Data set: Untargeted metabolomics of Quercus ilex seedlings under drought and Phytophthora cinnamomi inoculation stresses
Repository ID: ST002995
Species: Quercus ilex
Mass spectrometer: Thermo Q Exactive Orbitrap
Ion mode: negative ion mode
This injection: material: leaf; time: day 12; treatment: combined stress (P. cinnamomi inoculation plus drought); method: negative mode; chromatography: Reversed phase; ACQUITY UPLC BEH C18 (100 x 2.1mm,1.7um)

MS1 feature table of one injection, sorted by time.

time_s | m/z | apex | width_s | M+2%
2 | 75.009 | 4.9e5 | 3 | -
2 | 87.009 | 4.6e5 | 3 | -
3 | 309.879 | 1.3e6 | 22 | -
3 | 89.024 | 9.6e5 | 27 | -
4 | 112.981 | 2.0e6 | 7 | -
4 | 112.980 | 8.6e5 | 7 | -
4 | 233.931 | 5.6e5 | 22 | -
4 | 352.853 | 4.5e5 | 22 | -
5 | 239.897 | 4.5e5 | 22 | -
7 | 154.928 | 8.1e5 | 22 | -
7 | 336.887 | 6.5e5 | 22 | -
7 | 87.009 | 5.1e5 | 16 | -
11 | 117.929 | 1.9e6 | 4 | -
13 | 134.895 | 1.2e6 | 11 | -
14 | 75.009 | 6.0e5 | 6 | -
15 | 315.845 | 6.1e5 | 22 | -
17 | 198.936 | 2.8e6 | 22 | -
18 | 112.989 | 1.4e6 | 22 | -
18 | 232.944 | 1.1e6 | 22 | -
18 | 96.972 | 5.4e5 | 16 | -
19 | 96.960 | 2.5e6 | 6 | -
19 | 112.990 | 1.9e6 | 23 | -
19 | 96.973 | 5.4e5 | 12 | -
19 | 112.992 | 5.4e5 | 21 | -
19 | 96.966 | 4.6e5 | 7 | -
20 | 142.975 | 1.9e6 | 17 | -
20 | 112.991 | 7.2e5 | 22 | -
21 | 112.982 | 2.4e6 | 5 | -
21 | 112.982 | 1.9e6 | 12 | -
21 | 248.960 | 6.9e5 | 22 | -
21 | 198.895 | 6.7e5 | 22 | -
22 | 231.931 | 1.5e6 | 3 | -
22 | 237.897 | 1.1e6 | 3 | -
22 | 190.928 | 1.0e6 | 4 | -
22 | 146.938 | 6.6e5 | 4 | -
23 | 275.906 | 2.2e6 | 5 | -
23 | 226.927 | 1.7e6 | 3 | -
23 | 256.955 | 8.2e5 | 4 | -
23 | 208.917 | 4.8e5 | 3 | -
23 | 242.944 | 4.4e5 | 4 | -
23 | 132.923 | 8.5e5 | 6 | -
24 | 276.954 | 4.2e6 | 3 | -
24 | 189.931 | 2.6e6 | 4 | -
24 | 131.984 | 2.1e6 | 3 | -
24 | 102.989 | 1.9e6 | 3 | -
24 | 305.909 | 1.4e6 | 5 | -
24 | 145.942 | 1.2e6 | 3 | -
24 | 146.961 | 1.1e6 | 3 | -
24 | 70.999 | 8.1e5 | 3 | -
24 | 312.952 | 7.8e5 | 5 | -
24 | 531.872 | 6.7e5 | 3 | -
24 | 86.994 | 6.1e5 | 3 | -
24 | 292.929 | 5.5e5 | 2 | -
25 | 206.973 | 4.2e6 | 5 | -
25 | 470.903 | 1.8e6 | 4 | -
25 | 152.978 | 1.8e6 | 4 | -
25 | 150.983 | 1.0e6 | 5 | -
27 | 248.960 | 4.0e6 | 3 | -
28 | 75.008 | 1.7e6 | 2 | -
29 | 103.004 | 4.3e6 | 3 | -
29 | 181.072 | 3.8e6 | 6 | -
29 | 471.135 | 3.2e6 | 3 | -
29 | 125.024 | 3.2e6 | 23 | -
29 | 197.022 | 3.1e6 | 3 | -
29 | 170.977 | 3.0e6 | 3 | -
29 | 243.018 | 2.9e6 | 3 | -
29 | 235.046 | 2.8e6 | 3 | -
29 | 98.964 | 2.8e6 | 3 | -
29 | 325.114 | 2.6e6 | 4 | -
29 | 187.036 | 2.0e6 | 5 | -
29 | 251.041 | 2.0e6 | 3 | -
29 | 91.460 | 1.8e6 | 7 | -
29 | 97.959 | 1.7e6 | 4 | -
29 | 73.029 | 1.7e6 | 4 | -
29 | 95.014 | 1.2e6 | 3 | -
29 | 255.072 | 8.7e5 | 5 | -
29 | 79.957 | 7.7e5 | 6 | -
29 | 145.050 | 6.0e5 | 12 | -
30 | 505.177 | 4.0e6 | 2 | -
30 | 409.077 | 3.9e6 | 3 | -
30 | 297.082 | 3.4e6 | 3 | -
30 | 138.970 | 3.2e6 | 2 | -
30 | 196.976 | 2.7e6 | 3 | -
30 | 94.981 | 2.5e6 | 2 | -
30 | 285.065 | 2.0e6 | 2 | -
30 | 393.082 | 1.6e6 | 4 | -
30 | 167.056 | 1.4e6 | 4 | -
30 | 114.028 | 1.4e6 | 6 | -
30 | 306.998 | 1.1e6 | 3 | -
30 | 83.014 | 7.7e5 | 6 | -
30 | 455.104 | 6.8e5 | 14 | -
30 | 95.782 | 4.1e6 | 2 | -
30 | 454.120 | 2.9e6 | 2 | -
30 | 347.077 | 2.2e6 | 3 | -
30 | 190.036 | 1.6e6 | 6 | -
30 | 192.345 | 1.5e6 | 3 | -
30 | 189.780 | 1.5e6 | 3 | -
30 | 194.996 | 1.2e6 | 3 | -
30 | 127.040 | 1.1e6 | 3 | -
30 | 72.993 | 1.0e6 | 4 | -
30 | 272.980 | 9.4e5 | 9 | -
30 | 265.056 | 8.7e5 | 5 | -
30 | 339.057 | 7.2e5 | 5 | -
30 | 204.051 | 6.2e5 | 5 | -
31 | 686.064 | 3.7e6 | 3 | -
31 | 211.082 | 3.2e6 | 4 | -
31 | 481.096 | 2.8e6 | 5 | -
31 | 193.071 | 2.6e6 | 4 | -
31 | 605.193 | 2.3e6 | 2 | -
31 | 232.046 | 2.3e6 | 3 | -
31 | 339.093 | 2.1e6 | 6 | -
31 | 175.025 | 1.9e6 | 4 | -
31 | 348.098 | 1.9e6 | 4 | -
31 | 451.075 | 1.7e6 | 4 | -
31 | 189.815 | 1.5e6 | 3 | -
31 | 303.012 | 1.5e6 | 6 | -
31 | 192.310 | 1.3e6 | 4 | -
31 | 174.040 | 1.2e6 | 4 | -
31 | 546.175 | 1.1e6 | 4 | -
31 | 429.034 | 1.1e6 | 4 | -
31 | 311.098 | 1.1e6 | 6 | -
31 | 523.130 | 1.1e6 | 3 | -
31 | 219.014 | 1.0e6 | 8 | -
31 | 643.172 | 8.8e5 | 4 | -
31 | 233.030 | 8.6e5 | 3 | -
31 | 259.057 | 7.5e5 | 4 | -
31 | 157.014 | 7.4e5 | 5 | -
31 | 263.041 | 7.4e5 | 3 | -
31 | 343.066 | 6.8e5 | 5 | -
31 | 509.127 | 6.8e5 | 3 | -
31 | 479.046 | 6.6e5 | 4 | -
32 | 321.063 | 4.3e6 | 4 | -
32 | 203.020 | 3.7e6 | 5 | -
32 | 153.019 | 2.9e6 | 119 | -
32 | 783.067 | 2.1e6 | 4 | -
32 | 579.029 | 1.8e6 | 4 | -
32 | 123.009 | 1.4e6 | 29 | -
32 | 139.003 | 1.2e6 | 12 | -
32 | 320.067 | 9.9e5 | 8 | -
32 | 144.038 | 8.8e5 | 7 | -
32 | 168.066 | 7.1e5 | 4 | -
32 | 72.260 | 4.4e5 | 4 | -
32 | 170.993 | 3.8e6 | 6 | -
32 | 419.048 | 3.3e6 | 4 | -
32 | 99.009 | 3.0e6 | 10 | -
32 | 303.002 | 2.7e6 | 4 | -
32 | 117.019 | 2.5e6 | 8 | -
32 | 189.810 | 2.4e6 | 4 | -
32 | 72.993 | 2.1e6 | 4 | -
32 | 188.056 | 2.0e6 | 4 | -
32 | 645.188 | 1.8e6 | 2 | -
32 | 112.981 | 1.7e6 | 3 | -
32 | 141.019 | 1.6e6 | 7 | -
32 | 154.999 | 1.5e6 | 5 | -
32 | 222.978 | 1.4e6 | 5 | -
32 | 133.745 | 1.2e6 | 3 | -
32 | 132.289 | 1.1e6 | 4 | -
32 | 275.037 | 7.1e5 | 8 | -
32 | 441.034 | 7.0e5 | 4 | -
33 | 194.937 | 4.3e6 | 4 | -
33 | 159.030 | 2.4e6 | 8 | -
33 | 436.031 | 2.2e6 | 4 | -
33 | 194.927 | 2.0e6 | 4 | -
33 | 228.981 | 1.8e6 | 6 | -
33 | 745.174 | 1.5e6 | 3 | -
33 | 403.033 | 1.3e6 | 3 | -
33 | 238.994 | 1.2e6 | 3 | -
33 | 230.982 | 1.2e6 | 6 | -
33 | 353.015 | 6.2e5 | 4 | -
33 | 435.125 | 5.2e5 | 3 | -
33 | 132.292 | 4.8e5 | 7 | -
34 | 311.005 | 4.3e6 | 4 | -
34 | 288.987 | 3.3e6 | 5 | -
34 | 224.926 | 2.8e6 | 4 | -
34 | 112.981 | 1.5e6 | 4 | -
34 | 216.909 | 1.4e6 | 3 | -
34 | 216.051 | 1.2e6 | 4 | -
34 | 314.896 | 6.5e5 | 5 | -
34 | 387.021 | 4.9e5 | 4 | -
35 | 377.989 | 2.0e6 | 6 | -
35 | 311.015 | 1.5e6 | 5 | -
35 | 216.919 | 1.2e6 | 6 | -
35 | 435.994 | 1.0e6 | 4 | -
35 | 191.011 | 9.8e5 | 5 | -
35 | 191.013 | 9.4e5 | 3 | -
35 | 408.992 | 6.9e5 | 3 | -
35 | 405.065 | 5.9e5 | 3 | -
35 | 252.963 | 2.8e6 | 6 | -
35 | 259.043 | 2.0e6 | 5 | -
35 | 335.978 | 6.9e5 | 6 | -
35 | 144.960 | 5.4e5 | 8 | -
35 | 475.966 | 4.3e5 | 4 | -
36 | 291.053 | 3.8e6 | 6 | -
36 | 292.923 | 7.4e5 | 16 | -
36 | 126.949 | 7.2e5 | 9 | -
36 | 310.969 | 6.0e5 | 7 | -
37 | 333.027 | 1.3e6 | 6 | -
37 | 347.023 | 1.2e6 | 6 | -
37 | 290.056 | 1.0e6 | 9 | -
37 | 377.952 | 9.2e5 | 6 | -
